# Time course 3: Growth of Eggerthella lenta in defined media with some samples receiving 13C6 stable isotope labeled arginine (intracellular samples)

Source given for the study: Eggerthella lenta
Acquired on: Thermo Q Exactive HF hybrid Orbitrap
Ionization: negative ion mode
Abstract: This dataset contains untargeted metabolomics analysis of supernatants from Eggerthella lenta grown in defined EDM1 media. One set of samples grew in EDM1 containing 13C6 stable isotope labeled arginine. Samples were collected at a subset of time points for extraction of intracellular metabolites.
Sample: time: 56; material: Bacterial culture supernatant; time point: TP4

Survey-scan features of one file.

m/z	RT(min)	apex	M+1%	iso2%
139.8728	2.38	1.4e4	-	-
225.0130	2.38	1.4e4	-	-
157.0506	2.38	1.4e4	-	-
180.8998	2.39	1.1e5	-	-
116.0717	2.39	1.1e5	-	-
98.9492	2.39	5.7e4	-	-
259.8164	2.39	4.9e4	-	-
113.0085	2.39	3.3e4	-	-
190.8587	2.39	3.1e4	-	-
263.8898	2.39	2.6e4	-	-
108.9357	2.39	2.2e4	-	-
351.8678	2.39	1.9e4	-	-
61.9970	2.40	5.5e4	-	-
91.0192	2.40	4.9e4	-	-
212.1303	2.40	2.5e4	-	-
231.9981	2.40	2.5e4	-	-
231.8705	2.40	1.9e4	-	-
326.8304	2.40	1.8e4	-	-
74.0248	2.40	1.6e4	-	-
118.0299	2.40	1.5e4	-	-
255.8224	2.41	1.6e5	-	-
130.0510	2.41	9.9e4	-	-
221.9030	2.41	3.6e4	-	-
91.0067	2.41	3.3e4	-	-
274.9864	2.41	3.2e4	-	-
146.9721	2.41	2.3e4	-	-
215.0050	2.41	1.9e4	-	-
188.0752	2.41	1.9e4	-	-
202.0909	2.41	1.8e4	-	-
146.9415	2.41	1.8e4	-	-
386.8417	2.43	5.5e4	-	-
339.8386	2.43	5.1e4	-	-
206.0824	2.43	5.0e4	-	-
298.9432	2.43	1.7e4	-	-
299.8664	2.43	1.7e4	-	-
308.9665	2.43	1.5e4	-	-
321.9039	2.43	1.4e4	-	-
212.0635	2.43	1.4e4	-	-
165.0226	2.44	3.9e4	-	-
172.8679	2.44	3.3e4	-	-
147.0663	2.44	1.9e4	-	-
355.8498	2.44	1.6e4	-	-
128.0176	2.45	3.2e4	-	-
187.0614	2.45	1.5e4	-	-
84.9513	2.45	1.4e4	-	-
177.9032	2.45	1.4e4	-	-
257.8195	2.46	1.5e5	-	-
149.0278	2.46	9.6e4	-	-
258.9161	2.46	5.7e4	-	-
90.9881	2.46	5.0e4	-	-
214.8221	2.46	1.7e4	-	-
187.8138	2.46	1.7e4	-	-
136.8945	2.46	1.6e4	-	-
126.9360	2.46	1.4e4	-	-
128.8782	2.48	2.2e4	-	-
390.8383	2.51	1.5e4	-	-
315.8336	2.53	5.8e4	14	-
388.8420	2.53	2.9e4	-	-
102.9336	2.53	1.7e4	-	-
256.8224	2.53	1.4e4	-	-
408.8239	2.54	1.4e4	-	-
214.9365	2.55	1.4e4	-	-
131.0350	2.56	9.9e4	-	-
135.0107	2.56	8.8e4	-	-
140.9861	2.56	5.7e4	-	-
253.0931	2.56	4.4e4	-	-
355.0764	2.56	2.7e4	-	-
356.0798	2.56	2.4e4	-	-
190.9749	2.56	2.1e4	-	-
376.8129	2.56	1.9e4	-	-
297.8695	2.56	1.6e4	-	-
288.0922	2.57	1.8e5	-	-
305.0823	2.57	1.4e5	-	-
304.0790	2.57	1.2e5	-	-
289.0956	2.57	8.8e4	-	-
90.9886	2.57	3.6e4	-	-
103.0401	2.57	3.5e4	-	-
277.0599	2.57	3.5e4	-	-
243.0900	2.57	3.3e4	-	-
150.0312	2.57	2.6e4	-	-
279.0667	2.57	2.5e4	-	-
112.9649	2.57	2.3e4	-	-
284.1714	2.57	2.3e4	-	-
190.8828	2.57	2.0e4	-	-
278.0633	2.59	4.0e4	-	-
61.9798	2.59	3.3e4	-	-
307.0889	2.59	2.5e4	-	-
212.0213	2.59	1.8e4	-	-
244.0933	2.59	1.6e4	-	-
287.0888	2.60	1.6e5	-	-
242.0866	2.60	6.8e4	-	-
306.0858	2.60	6.5e4	-	-
241.0833	2.60	6.4e4	-	-
140.9861	2.60	5.0e4	-	-
290.0989	2.60	3.3e4	-	-
132.0151	2.60	1.8e4	-	-
134.0142	2.61	3.1e4	-	-
202.9982	2.61	2.1e4	-	-
223.9085	2.61	1.6e4	-	-
133.0121	2.63	7.0e4	-	-
146.9414	2.65	1.4e4	-	-
131.0350	2.66	1.9e5	6	-
130.0510	2.66	1.0e5	-	-
134.0142	2.66	4.6e4	-	-
132.0157	2.66	4.5e4	-	-
245.0933	2.67	6.4e4	27	-
230.9603	2.67	1.5e4	-	-
214.8242	2.67	1.4e4	-	-
116.0718	2.69	1.1e5	-	-
61.9791	2.69	4.7e4	-	-
115.0150	2.69	4.5e4	-	-
112.9810	2.69	1.6e4	-	-
235.9626	2.70	2.2e4	-	-
215.9051	2.70	1.7e4	-	-
173.9627	2.70	1.5e4	-	-
191.0734	2.71	1.6e5	-	-
145.0315	2.71	7.5e4	-	-
61.9971	2.71	5.2e4	-	-
113.0073	2.71	3.9e4	-	-
190.0770	2.71	3.7e4	-	-
231.9958	2.71	2.1e4	-	-
144.0351	2.71	2.0e4	-	-
187.9079	2.71	1.6e4	-	-
161.0433	2.72	2.8e4	-	-
189.0384	2.72	2.5e4	-	-
204.0542	2.72	1.8e4	-	-
163.0396	2.72	1.6e4	-	-
100.9337	2.74	1.7e5	-	-
205.0504	2.74	2.0e4	-	-
192.9329	2.74	1.8e4	-	-
233.0456	2.74	1.7e4	-	-
232.0491	2.74	1.4e4	-	-
84.0092	2.75	3.1e4	-	-
201.9834	2.75	2.4e4	-	-
130.0510	2.76	1.0e5	-	-
160.9356	2.76	5.6e4	-	-
103.0246	2.76	2.1e4	-	-
104.0210	2.78	1.8e5	-	-
61.0102	2.78	7.6e4	-	-
112.9631	2.78	3.5e4	-	-
219.0102	2.78	2.1e4	-	-
159.9392	2.78	2.0e4	-	-
134.0143	2.79	9.1e4	-	-
151.0228	2.79	4.9e4	-	-
88.0089	2.80	7.7e4	-	-
152.0009	2.80	1.8e4	-	-
150.0021	2.80	1.5e4	-	-
202.0194	2.80	1.4e4	-	-
159.0086	2.81	5.1e4	-	-
218.0132	2.81	3.9e4	-	-
248.0248	2.81	3.8e4	-	-
238.9126	2.81	2.6e4	-	-
221.0261	2.81	2.5e4	-	-
150.0265	2.81	2.4e4	-	-
176.0230	2.81	2.3e4	-	-
151.0198	2.81	2.2e4	-	-
106.0166	2.81	1.9e4	-	-
168.0130	2.81	1.8e4	-	-
102.9336	2.81	1.7e4	-	-
223.0218	2.81	1.6e4	-	-
164.9840	2.81	1.5e4	-	-
60.0138	2.81	1.5e4	-	-
203.0159	2.81	1.4e4	-	-
179.0146	2.82	5.6e4	-	-
138.9877	2.82	5.3e4	-	-
220.0299	2.82	2.4e4	-	-
131.0193	2.82	1.7e4	-	-
124.9819	2.82	1.4e4	-	-
175.0205	2.82	1.4e4	-	-
178.0183	2.84	4.2e4	-	-
107.0130	2.84	4.0e4	-	-
112.9891	2.84	3.7e4	-	-
202.9982	2.84	3.0e4	-	-
131.0137	2.84	2.1e4	-	-
195.0119	2.84	2.0e4	-	-
161.0072	2.84	1.9e4	-	-
132.0158	2.85	1.2e5	-	-
203.0214	2.85	7.1e4	-	-
249.0213	2.85	4.3e4	-	-
158.0122	2.85	4.0e4	-	-
196.0080	2.85	3.9e4	-	-
146.9059	2.85	2.0e4	-	-
246.0089	2.85	1.6e4	-	-
247.0285	2.85	1.5e4	-	-
207.0098	2.85	1.4e4	-	-
247.0053	2.86	3.0e4	-	-
209.8340	2.86	1.4e4	-	-
177.0191	2.87	3.1e4	-	-
130.0173	2.87	1.5e4	-	-
150.0234	2.89	1.7e4	-	-
146.9417	2.94	1.5e4	-	-
263.8527	2.96	3.3e4	-	-
136.8944	2.96	1.5e4	-	-
212.1347	2.98	1.8e4	-	-
91.0066	2.99	3.1e4	-	-
207.8370	3.00	3.6e4	-	-
91.0005	3.03	2.3e4	-	-
231.9981	3.03	1.7e4	-	-
115.0401	3.04	5.6e4	-	-
140.9862	3.04	5.3e4	-	-
